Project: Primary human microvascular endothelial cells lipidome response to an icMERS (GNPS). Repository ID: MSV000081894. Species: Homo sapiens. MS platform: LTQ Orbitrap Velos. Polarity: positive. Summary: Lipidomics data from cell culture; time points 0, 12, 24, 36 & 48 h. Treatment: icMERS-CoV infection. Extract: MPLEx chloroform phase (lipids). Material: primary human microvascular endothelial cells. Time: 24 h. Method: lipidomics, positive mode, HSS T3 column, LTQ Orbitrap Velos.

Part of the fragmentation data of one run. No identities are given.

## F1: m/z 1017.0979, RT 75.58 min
367.3919, 4 | 522.7763, 3 | 593.8276, 5 | 605.6348, 5 | 631.9188, 3 | 647.8204, 6 | 652.8764, 3 | 660.8651, 4 | 661.7913, 4 | 687.6627, 3 | 689.0604, 3 | 689.7675, 11 | 691.6793, 7 | 715.8409, 6 | 716.8311, 4 | 717.8397, 10 | 743.8362, 13 | 814.1474, 3 | 815.0123, 5 | 904.0759, 3 | 905.3683, 3 | 938.0623, 5 | 941.2915, 6 | 943.4147, 3 | 952.2135, 5 | 959.6851, 6 | 961.3198, 10 | 964.2459, 21 | 970.8094, 4 | 973.0494, 4 | 981.2781, 8 | 982.2629, 62 | 985.1495, 4 | 987.0540, 3 | 999.3799, 86 | 1000.2571, 100

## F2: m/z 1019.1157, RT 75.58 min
95.0849, 59 | 109.1000, 54 | 114.1071, 45 | 150.1440, 43 | 172.7972, 53 | 238.8332, 41 | 343.0313, 50 | 451.0290, 62 | 470.3125, 50 | 474.4992, 52 | 605.5532, 100 | 633.5903, 59 | 667.2119, 45 | 717.6783, 98 | 717.8741, 47 | 719.6827, 94 | 901.7377, 44 | 1001.0963, 57

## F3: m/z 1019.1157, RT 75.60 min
577.6348, 3 | 605.5919, 27 | 633.7192, 8 | 661.6843, 2 | 663.8118, 2 | 689.8632, 4 | 691.6379, 4 | 717.7709, 32 | 719.8348, 19 | 745.7728, 11 | 747.7840, 5 | 773.9244, 3 | 964.0449, 5 | 970.2045, 3 | 983.2104, 12 | 984.1403, 9 | 1001.1673, 100 | 1002.0901, 12

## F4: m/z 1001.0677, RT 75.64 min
927.0524, 8 | 948.1539, 14 | 966.0547, 100 | 983.0225, 21 | 984.0287, 27

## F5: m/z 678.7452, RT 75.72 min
272.2951, 79 | 300.3248, 100 | 310.3318, 15 | 314.3596, 4 | 328.3529, 2 | 338.3714, 7 | 356.4077, 19 | 440.5287, 3 | 524.6629, 3 | 548.6176, 5 | 590.7084, 5 | 660.9738, 6 | 661.7342, 7

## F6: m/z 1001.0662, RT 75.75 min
647.7886, 3 | 653.6901, 2 | 655.7694, 3 | 877.1122, 2 | 928.8314, 5 | 947.1305, 7 | 948.1881, 3 | 950.1909, 17 | 967.5986, 8 | 968.2415, 80 | 971.1210, 3 | 985.2611, 24 | 986.1376, 100

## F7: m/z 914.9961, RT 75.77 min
578.7468, 4 | 592.7109, 2 | 615.6829, 2 | 617.7548, 3 | 646.9863, 3 | 774.9680, 3 | 789.0573, 2 | 817.1195, 15 | 831.0512, 4 | 857.1493, 2 | 859.1259, 3 | 879.0787, 7 | 880.0993, 17 | 881.0797, 3 | 885.2748, 3 | 897.1141, 47 | 898.1589, 100

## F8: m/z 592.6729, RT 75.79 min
591.8097, 14 | 592.7906, 100

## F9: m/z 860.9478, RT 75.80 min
97.1001, 5 | 111.1162, 3 | 124.9987, 2 | 184.0728, 100 | 185.0759, 4 | 282.3157, 2 | 300.3255, 20 | 328.3575, 2 | 338.3765, 5 | 354.3702, 3 | 356.3873, 23 | 842.9180, 3 | 860.9583, 27

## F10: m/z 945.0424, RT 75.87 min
239.1851, 2 | 370.3760, 3 | 910.1293, 6 | 913.0596, 2 | 926.2261, 7 | 927.3295, 37 | 928.1027, 100

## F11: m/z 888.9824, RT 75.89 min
563.4662, 2 | 566.6827, 2 | 589.6066, 8 | 603.4339, 4 | 604.4823, 3 | 605.6763, 2 | 650.8519, 2 | 802.8979, 2 | 816.9117, 2 | 830.9275, 2 | 853.9159, 4 | 855.0200, 3 | 870.8778, 22 | 871.9638, 100 | 872.6182, 3

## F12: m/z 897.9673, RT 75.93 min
323.3338, 3 | 337.3954, 4 | 351.3708, 4 | 379.2759, 5 | 421.5006, 4 | 449.5428, 4 | 477.5723, 6 | 491.5149, 7 | 519.6000, 8 | 533.5773, 7 | 547.7130, 6 | 561.5523, 10 | 575.6909, 7 | 589.7102, 9 | 603.6624, 11 | 617.6268, 6 | 631.7311, 8 | 645.6850, 8 | 659.8699, 6 | 673.8294, 11 | 687.7283, 9 | 701.9227, 5 | 715.9059, 6 | 729.9100, 8 | 743.9469, 9 | 757.9146, 9 | 771.9481, 10 | 785.9664, 7 | 799.9632, 9 | 814.0209, 12 | 827.9526, 11 | 839.9680, 9 | 842.0724, 11 | 871.1252, 6 | 879.9888, 100 | 880.8882, 10

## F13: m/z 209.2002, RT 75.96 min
139.1299, 18 | 149.0145, 100 | 151.1172, 2 | 167.0735, 56 | 182.1829, 15 | 191.0524, 88

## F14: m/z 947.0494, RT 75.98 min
351.3278, 2 | 356.3752, 9 | 645.8990, 3 | 647.7339, 3 | 883.9503, 3 | 927.9515, 4 | 929.1069, 41 | 930.1326, 100

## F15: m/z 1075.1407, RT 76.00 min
618.3831, 8 | 661.7495, 20 | 662.7858, 36 | 663.8988, 11 | 688.7433, 32 | 689.7069, 58 | 690.8018, 33 | 691.7863, 66 | 715.7969, 8 | 719.4828, 20 | 731.8901, 9 | 773.0219, 9 | 774.1020, 16 | 774.8515, 18 | 775.8910, 40 | 801.2698, 18 | 823.0646, 11 | 926.3564, 9 | 968.2621, 14 | 987.3331, 13 | 990.1494, 13 | 998.0649, 28 | 1004.2224, 17 | 1006.3985, 9 | 1008.2457, 16 | 1010.1745, 54 | 1012.4094, 16 | 1018.7706, 9 | 1022.2704, 38 | 1024.4115, 13 | 1026.2917, 10 | 1027.4960, 32 | 1028.1144, 65 | 1040.3184, 67 | 1057.2008, 100 | 1058.1981, 54

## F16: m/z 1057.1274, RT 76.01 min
99.9727, 59 | 120.0913, 70 | 123.1169, 73 | 126.8762, 65 | 142.9933, 77 | 165.8833, 69 | 179.8382, 100 | 184.0741, 72 | 225.8359, 74 | 284.0679, 78 | 293.9464, 68 | 321.7297, 74 | 367.0102, 78 | 441.4746, 62 | 537.7939, 69 | 537.9268, 81 | 642.7044, 65 | 644.6429, 69 | 670.9344, 69 | 810.3571, 94 | 883.4875, 75 | 1039.0953, 96

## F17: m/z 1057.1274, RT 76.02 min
324.1623, 7 | 335.3057, 3 | 353.2979, 3 | 591.6021, 4 | 605.5971, 5 | 643.6948, 5 | 661.8830, 4 | 688.8120, 4 | 744.8258, 6 | 745.8949, 4 | 760.8798, 6 | 763.0137, 3 | 763.7550, 4 | 771.5766, 7 | 788.8606, 6 | 801.8318, 4 | 804.8026, 4 | 819.6316, 3 | 853.9345, 7 | 902.1347, 7 | 938.2205, 4 | 959.0159, 5 | 997.1922, 7 | 999.0116, 6 | 1001.3398, 6 | 1003.5112, 4 | 1004.2189, 6 | 1007.0561, 4 | 1011.1531, 7 | 1015.1207, 8 | 1021.3052, 18 | 1022.2147, 72 | 1023.1620, 17 | 1025.2074, 4 | 1039.1036, 100 | 1040.0920, 64

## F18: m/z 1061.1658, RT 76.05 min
1006.0393, 4 | 1025.2325, 11 | 1026.1891, 8 | 1043.1685, 100 | 1044.2083, 5

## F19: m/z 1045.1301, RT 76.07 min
659.7089, 3 | 661.7591, 2 | 687.6422, 2 | 689.8793, 5 | 717.8399, 3 | 891.0334, 2 | 969.0721, 3 | 971.4875, 7 | 982.3157, 3 | 989.2236, 5 | 992.2584, 19 | 1008.1776, 2 | 1009.3726, 8 | 1010.2935, 100 | 1027.2471, 21 | 1028.1801, 69

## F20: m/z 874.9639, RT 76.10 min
356.4048, 6 | 575.0355, 3 | 575.6529, 17 | 576.7410, 2 | 577.5704, 6 | 590.7289, 3 | 601.5594, 7 | 603.5240, 5 | 619.9365, 3 | 689.7339, 4 | 829.1222, 5 | 840.1349, 3 | 856.1097, 3 | 857.1391, 31 | 857.9620, 100

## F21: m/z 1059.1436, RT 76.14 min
259.1400, 2 | 324.8026, 3 | 427.1990, 2 | 481.6561, 2 | 642.7717, 2 | 733.7400, 3 | 758.1019, 4 | 760.0762, 3 | 761.9506, 4 | 778.0168, 3 | 788.7654, 3 | 806.6450, 3 | 836.1266, 4 | 905.2854, 3 | 922.6044, 4 | 928.2332, 3 | 934.2990, 3 | 936.1214, 3 | 971.4311, 3 | 982.2808, 3 | 983.3489, 4 | 984.6188, 3 | 989.2961, 4 | 995.9280, 5 | 1001.2257, 2 | 1003.1036, 14 | 1004.2299, 3 | 1006.2612, 41 | 1011.5359, 2 | 1023.1042, 5 | 1024.2310, 81 | 1027.2915, 3 | 1041.2634, 57 | 1042.2323, 100 | 1043.0443, 5 | 1056.2391, 3

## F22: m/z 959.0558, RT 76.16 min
225.2631, 2 | 267.1799, 2 | 575.6064, 2 | 603.5672, 4 | 631.6145, 5 | 659.1862, 2 | 659.8079, 8 | 861.0217, 4 | 899.0928, 3 | 923.0203, 4 | 924.0602, 17 | 940.3378, 9 | 941.1623, 43 | 942.0217, 100 | 959.0618, 37

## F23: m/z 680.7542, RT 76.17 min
356.3878, 47 | 357.3907, 100 | 358.3937, 52

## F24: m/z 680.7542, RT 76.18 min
357.4273, 100 | 358.3788, 54

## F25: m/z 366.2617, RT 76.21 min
115.0938, 2 | 123.1115, 4 | 164.2115, 2 | 171.1145, 3 | 197.1598, 3 | 199.9961, 2 | 212.2137, 3 | 230.2737, 5 | 268.3350, 2 | 279.1794, 4 | 280.3399, 7 | 292.2614, 6 | 293.2855, 2 | 295.1958, 3 | 301.8585, 2 | 306.1350, 15 | 307.2545, 2 | 308.9991, 100 | 311.2856, 17 | 315.2487, 2 | 333.3737, 5 | 340.0471, 30 | 348.2449, 5 | 349.3688, 29

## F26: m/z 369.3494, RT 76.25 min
95.0730, 15 | 123.1304, 10 | 133.1531, 9 | 135.1028, 54 | 137.1151, 10 | 147.1392, 43 | 149.1204, 30 | 151.1440, 9 | 161.1493, 74 | 165.2100, 15 | 175.1483, 43 | 177.1765, 8 | 179.1255, 21 | 189.1862, 58 | 193.2452, 10 | 201.1980, 14 | 203.1904, 61 | 205.2505, 21 | 207.1999, 6 | 215.1319, 38 | 217.1624, 22 | 219.2240, 29 | 229.2191, 35 | 231.2674, 6 | 233.2226, 76 | 243.2456, 100 | 247.2247, 23 | 257.2165, 62 | 259.2287, 61 | 271.2674, 14 | 273.2481, 55 | 285.2897, 17 | 287.2702, 67 | 299.2949, 14 | 313.3829, 18 | 351.2533, 8

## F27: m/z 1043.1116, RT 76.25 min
101.0795, 45 | 117.0400, 41 | 124.0678, 39 | 145.0068, 40 | 242.8881, 40 | 262.7286, 40 | 277.8500, 55 | 303.6854, 46 | 358.0240, 66 | 365.1198, 43 | 449.1562, 47 | 509.1420, 46 | 538.5900, 54 | 656.6591, 50 | 969.0771, 100

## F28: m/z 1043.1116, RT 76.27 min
715.8397, 2 | 969.2280, 8 | 990.1530, 12 | 1008.1479, 100 | 1025.2146, 16 | 1026.2031, 27

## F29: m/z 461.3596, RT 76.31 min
99.1147, 41 | 141.1154, 67 | 149.0912, 14 | 155.1483, 58 | 167.1592, 5 | 289.0844, 100 | 303.1287, 87 | 307.2595, 33 | 321.2523, 23 | 374.4627, 2 | 401.2791, 2 | 444.3483, 5

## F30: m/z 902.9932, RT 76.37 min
577.6741, 3 | 590.7248, 8 | 591.6905, 2 | 601.6599, 4 | 603.5602, 38 | 629.7515, 3 | 646.8870, 3 | 647.9084, 2 | 885.0710, 25 | 886.0521, 100
